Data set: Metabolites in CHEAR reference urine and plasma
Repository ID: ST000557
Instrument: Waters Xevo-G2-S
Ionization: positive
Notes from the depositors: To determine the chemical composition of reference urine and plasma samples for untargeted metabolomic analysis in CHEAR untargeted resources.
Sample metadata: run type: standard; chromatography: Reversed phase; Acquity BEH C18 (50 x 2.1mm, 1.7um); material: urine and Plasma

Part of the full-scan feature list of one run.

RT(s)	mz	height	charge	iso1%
207	476.284	5.8e2	-	-
208	252.069	2.7e3	-	-
208	481.244	6.5e2	-	-
208	481.270	6.0e2	-	-
208	556.302	6.0e2	-	-
211	130.966	8.9e2	-	-
211	236.933	7.8e2	-	-
211	141.978	7.6e2	-	-
211	177.965	6.3e2	-	-
213	481.255	5.9e2	-	-
214	125.985	1.7e3	-	-
214	167.007	1.5e3	-	-
214	186.964	1.1e3	-	-
214	556.270	9.2e2	-	-
215	476.303	4.2e3	-	-
215	476.329	1.2e3	-	-
215	303.896	6.7e2	-	-
217	141.987	6.0e2	-	-
217	287.884	5.9e2	-	-
219	236.930	6.6e2	-	-
220	306.889	7.4e2	-	-
220	229.137	7.2e2	-	-
223	252.069	2.6e3	-	-
224	159.964	6.3e2	-	-
226	521.331	1.1e3	-	-
226	290.017	8.3e2	-	-
226	138.989	6.3e2	-	-
227	182.987	2.1e3	-	-
227	525.285	1.7e3	-	-
227	520.325	1.7e3	-	-
227	184.988	9.7e2	-	-
227	548.358	5.3e2	-	-
228	125.986	1.9e3	-	-
228	274.051	1.3e3	-	-
229	556.285	1.5e3	-	-
229	130.162	6.3e2	-	-
230	322.888	8.7e2	-	-
230	205.961	7.4e2	-	-
232	252.074	2.2e3	-	-
232	229.140	8.5e2	-	-
232	177.967	6.5e2	-	-
233	182.975	1.2e3	-	-
233	286.884	8.7e2	-	-
234	130.157	9.3e2	-	-
234	564.382	8.5e2	-	-
235	236.935	9.1e2	-	-
235	287.886	5.6e2	-	-
236	564.355	2.0e3	1	28
236	273.162	1.1e3	-	-
237	569.311	1.7e3	1	20
237	564.336	1.3e3	-	-
237	184.975	5.8e2	-	-
237	592.394	5.4e2	-	-
239	185.116	6.7e2	-	-
241	252.068	2.9e3	1	15
241	290.031	8.5e2	-	-
241	287.890	6.2e2	-	-
241	306.884	5.6e2	-	-
244	184.987	1.1e3	-	-
244	112.018	6.9e2	-	-
246	252.064	1.9e3	1	24
246	303.883	1.6e3	-	-
246	274.048	1.2e3	-	-
247	613.342	1.0e3	-	-
248	608.390	3.7e3	-	-
248	141.958	1.2e3	-	-
248	608.352	8.9e2	-	-
248	274.061	8.2e2	-	-
248	609.369	6.6e2	-	-
251	288.921	5.9e2	-	-
251	279.094	5.6e2	-	-
252	286.885	7.5e2	-	-
252	186.984	6.7e2	-	-
253	236.939	1.2e3	-	-
254	322.891	7.7e2	-	-
254	557.275	7.0e2	-	-
255	229.136	7.1e2	-	-
255	284.903	5.5e2	-	-
256	111.023	1.1e3	-	-
257	652.425	1.6e3	-	-
257	138.988	5.9e2	-	-
258	252.068	2.8e3	-	-
258	652.412	1.4e3	-	-
258	657.370	9.9e2	-	-
258	286.879	8.8e2	-	-
258	130.165	5.7e2	-	-
259	102.036	1.1e3	-	-
259	290.016	5.4e2	-	-
260	182.985	3.3e3	-	-
260	556.271	1.7e3	-	-
260	171.146	1.0e3	-	-
261	130.158	8.5e2	-	-
262	205.960	9.1e2	-	-
263	141.982	8.3e2	-	-
264	286.873	7.8e2	-	-
265	229.144	1.0e3	-	-
265	701.397	6.2e2	-	-
265	556.304	5.4e2	1	39
266	696.441	1.9e3	-	-
267	303.879	1.1e3	-	-
267	286.890	7.0e2	-	-
267	288.914	5.6e2	-	-
269	122.546	7.4e2	-	-
269	284.913	5.8e2	-	-
272	138.991	7.6e2	-	-
272	306.885	6.1e2	-	-
274	141.987	9.7e2	-	-
274	290.027	7.7e2	-	-
275	303.888	1.1e3	-	-
277	784.472	1.3e3	-	-
277	279.095	7.0e2	-	-
278	286.874	6.2e2	-	-
279	184.983	1.6e3	-	-
279	286.880	8.6e2	-	-
281	423.277	1.8e3	-	-
281	205.967	6.1e2	-	-
282	311.080	9.4e4	-	-
282	331.228	1.3e3	-	-
283	309.224	6.5e2	-	-
284	112.018	9.1e2	-	-
285	236.941	8.9e2	-	-
286	130.966	8.8e2	-	-
286	186.982	5.6e2	-	-
286	279.099	5.3e2	-	-
287	167.018	1.6e3	-	-
289	205.962	7.8e2	-	-
289	141.953	7.6e2	-	-
291	184.989	1.6e3	-	-
291	511.330	9.7e2	-	-
291	205.959	9.3e2	-	-
291	138.988	8.3e2	-	-
291	513.809	7.2e2	-	-
291	186.985	5.3e2	-	-
292	219.990	6.0e2	-	-
295	274.038	5.3e2	-	-
296	322.893	7.6e2	-	-
297	229.135	7.0e2	-	-
297	303.894	6.0e2	-	-
298	141.985	1.3e3	-	-
298	287.886	6.4e2	-	-
298	174.952	6.0e2	-	-
299	122.546	7.6e2	-	-
300	172.958	6.5e2	-	-
301	141.960	1.3e3	-	-
301	131.535	6.8e2	-	-
301	236.949	6.7e2	-	-
301	130.165	6.1e2	-	-
301	110.019	5.6e2	-	-
302	303.884	1.4e3	-	-
302	274.052	1.1e3	-	-
303	287.885	6.8e2	-	-
303	138.992	6.6e2	-	-
305	141.982	1.4e3	-	-
305	556.278	1.3e3	1	35
306	389.250	1.1e4	-	-
306	556.268	1.4e3	-	-
306	236.935	1.1e3	-	-
306	367.273	7.9e2	-	-
306	159.964	5.8e2	-	-
307	412.327	1.2e3	-	-
308	286.879	1.2e3	-	-
308	387.235	1.1e3	-	-
308	130.966	7.1e2	-	-
308	171.148	5.5e2	-	-
310	252.053	8.4e2	-	-
311	258.886	1.2e3	-	-
311	156.964	5.9e2	-	-
311	322.878	5.8e2	-	-
312	102.037	1.4e3	-	-
312	266.935	7.5e2	-	-
312	177.966	5.6e2	-	-
314	131.532	9.3e2	-	-
314	186.983	9.1e2	-	-
315	138.988	8.1e2	-	-
316	141.980	1.8e3	-	-
318	306.896	7.2e2	-	-
318	322.888	6.8e2	-	-
318	158.003	6.3e2	-	-
318	110.016	6.0e2	-	-
319	205.961	9.0e2	-	-
319	132.530	6.2e2	-	-
320	138.992	7.1e2	-	-
320	288.910	5.8e2	-	-
321	303.878	1.1e3	-	-
321	135.992	7.7e2	-	-
321	288.918	5.5e2	-	-
322	158.004	7.0e2	-	-
323	290.024	9.5e2	-	-
323	225.912	5.5e2	-	-
324	448.302	2.4e3	-	-
324	442.319	1.4e3	-	-
325	447.290	1.3e4	-	-
325	442.339	4.0e3	-	-
325	258.890	7.4e2	1	29
325	122.543	7.3e2	-	-
325	172.955	6.0e2	-	-
326	290.034	5.7e2	-	-
327	182.984	4.1e3	-	-
327	236.933	8.2e2	-	-
327	290.019	7.2e2	-	-
327	149.951	6.0e2	-	-
328	167.007	2.6e3	-	-
328	279.092	1.2e3	-	-
328	130.155	1.0e3	-	-
328	286.875	9.5e2	-	-
328	112.024	6.3e2	-	-
329	137.987	1.1e4	-	-
329	186.956	5.4e3	-	-
329	286.889	1.2e3	-	-
329	303.889	9.6e2	-	-
330	167.012	3.6e3	-	-
330	159.971	5.6e2	-	-
330	130.164	5.4e2	-	-
330	156.965	5.4e2	-	-
331	167.019	2.3e3	-	-
331	229.148	5.8e2	-	-
333	252.075	1.6e3	-	-
333	284.914	7.6e2	-	-
334	186.982	1.1e3	-	-
334	266.932	9.1e2	-	-
334	174.954	7.8e2	-	-
334	159.964	6.7e2	-	-
335	274.053	7.4e2	-	-
335	236.949	6.8e2	-	-
335	140.998	6.7e2	-	-
335	135.993	5.7e2	-	-
336	118.084	6.6e2	-	-
336	266.946	5.6e2	-	-
337	286.881	1.5e3	-	-
338	158.153	5.8e3	-	-
338	287.887	6.0e2	-	-
339	214.088	4.3e3	-	-
339	228.193	1.2e3	-	-
340	505.334	1.4e4	1	16
340	500.378	7.9e3	1	25
340	528.420	9.4e2	-	-
340	228.204	7.9e2	-	-
340	483.351	6.6e2	-	-
340	171.153	5.5e2	-	-
341	279.087	3.4e3	1	12
341	506.346	1.5e3	-	-
341	205.955	5.8e2	-	-
342	279.092	4.1e3	-	-
342	303.883	1.2e3	-	-
343	284.907	7.4e2	-	-
343	130.963	7.4e2	-	-
343	174.959	7.1e2	-	-
344	141.958	1.6e3	-	-
344	266.936	9.4e2	-	-
344	556.289	6.6e2	-	-
344	132.537	5.6e2	-	-
345	503.312	1.0e3	-	-
345	288.914	7.5e2	-	-
345	141.950	5.9e2	-	-
345	156.964	5.4e2	-	-
346	140.989	6.2e2	-	-
346	138.996	5.9e2	-	-
347	110.014	5.7e2	-	-
348	284.912	1.2e3	-	-
349	556.273	1.2e3	-	-
349	205.960	8.1e2	-	-
351	158.961	8.4e3	-	-
351	138.986	8.6e2	-	-
351	135.995	5.8e2	-	-
352	141.983	2.3e3	-	-
353	274.272	1.6e4	-	-
353	132.528	5.6e2	-	-
354	563.369	4.6e3	-	-
354	182.984	4.3e3	-	-
354	563.396	2.3e3	-	-
354	252.060	1.5e3	1	20
354	258.885	1.2e3	-	-
354	186.979	1.1e3	-	-
354	274.050	8.6e2	-	-
354	230.247	6.1e2	-	-
354	144.989	5.8e2	-	-
355	563.376	7.9e3	-	-
355	558.425	7.2e3	-	-
355	563.405	1.6e3	-	-
355	564.356	8.2e2	1	39
356	558.443	1.6e3	1	48
356	158.001	1.0e3	-	-
356	138.989	8.2e2	-	-
356	140.992	8.1e2	-	-
357	111.521	6.8e2	-	-
357	288.919	5.5e2	-	-
358	286.908	8.5e2	-	-
358	290.023	8.5e2	-	-
358	118.084	8.1e2	-	-
358	556.284	7.2e2	-	-
358	171.147	5.9e2	-	-
359	286.872	7.2e2	-	-
359	138.984	5.6e2	-	-
360	122.547	1.8e3	-	-
360	236.937	1.4e3	-	-
360	135.990	8.6e2	-	-
362	303.879	9.2e2	-	-
363	171.150	6.0e2	-	-
364	421.316	1.4e5	-	-
364	376.259	9.4e4	-	-
364	449.346	1.1e4	-	-
364	306.890	9.6e2	-	-
365	236.943	1.0e3	-	-
365	194.117	7.8e2	-	-
366	230.247	2.6e4	-	-
366	286.884	1.3e3	-	-
366	122.552	9.9e2	-	-
366	229.134	7.8e2	-	-
366	122.541	7.7e2	-	-
366	176.952	7.2e2	-	-
367	252.067	2.3e3	-	-
367	102.038	2.0e3	-	-
367	225.910	6.4e2	-	-
368	621.394	1.7e3	-	-
368	621.447	1.4e3	-	-
368	186.982	1.3e3	-	-
368	429.268	9.9e2	-	-
368	622.411	7.2e2	-	-
368	430.280	5.5e2	-	-
369	167.012	5.0e3	1	6
369	616.458	4.4e3	-	-
369	621.419	2.5e3	-	-
369	144.981	8.0e2	-	-
369	130.967	6.7e2	-	-
370	184.984	3.2e3	-	-
370	266.936	1.5e3	-	-
370	284.913	1.4e3	-	-
370	158.000	9.3e2	-	-
370	274.050	8.6e2	-	-
371	258.881	1.1e3	-	-
371	229.148	7.0e2	-	-
372	174.956	1.0e3	-	-
373	279.099	1.2e3	-	-
373	306.895	1.1e3	-	-
373	266.942	9.9e2	-	-
373	138.989	9.3e2	-	-
374	331.887	6.0e2	-	-
375	556.273	1.3e3	1	31
375	159.963	7.5e2	-	-
375	290.027	6.1e2	-	-
376	122.546	1.9e3	-	-
376	236.933	8.1e2	-	-
376	104.106	7.3e2	-	-
376	258.897	6.9e2	-	-
376	138.985	6.6e2	-	-
377	110.020	1.4e3	-	-
377	225.912	5.3e2	-	-
378	286.883	1.3e3	-	-
379	158.005	7.4e2	-	-
381	279.091	2.5e3	-	-
381	284.900	9.7e2	-	-
381	135.991	6.7e2	-	-
381	111.524	5.9e2	-	-
381	113.016	5.3e2	-	-
382	679.462	1.2e3	-	-
382	674.512	1.1e3	-	-
382	252.077	9.6e2	-	-
382	225.908	8.3e2	-	-
382	130.165	6.3e2	-	-
383	186.986	1.1e3	-	-
383	157.997	8.2e2	-	-
383	176.950	8.1e2	-	-
384	337.102	8.2e3	-	-
384	360.179	5.0e3	-	-
384	186.956	4.5e3	-	-
384	184.994	1.3e3	-	-
385	140.998	5.8e2	-	-
385	159.965	5.5e2	-	-
386	244.225	4.5e3	-	-
386	182.983	3.4e3	-	-
386	382.310	2.2e3	-	-
386	171.149	9.8e2	-	-
386	135.989	6.8e2	-	-
387	125.985	3.8e3	-	-
387	130.158	2.1e3	-	-
387	122.550	1.7e3	-	-
387	286.878	1.2e3	-	-
387	144.989	7.4e2	-	-
387	133.064	6.3e2	-	-
388	261.129	7.6e2	-	-
388	144.977	6.9e2	-	-
388	138.996	5.6e2	-	-
389	110.018	1.2e3	-	-
389	176.953	7.6e2	-	-
389	99.509	5.5e2	-	-
390	258.886	1.1e3	-	-
391	258.878	7.2e2	-	-
391	274.044	6.3e2	-	-
391	181.991	5.3e2	-	-
392	111.539	5.5e2	-	-
393	174.950	9.6e2	-	-
393	176.949	5.7e2	-	-
394	252.068	2.0e3	-	-
395	266.932	1.3e3	-	-
395	286.892	9.9e2	-	-
395	122.554	6.2e2	-	-
397	144.984	1.4e3	-	-
398	205.960	5.9e2	-	-
399	545.359	8.0e2	-	-
399	99.512	5.8e2	-	-
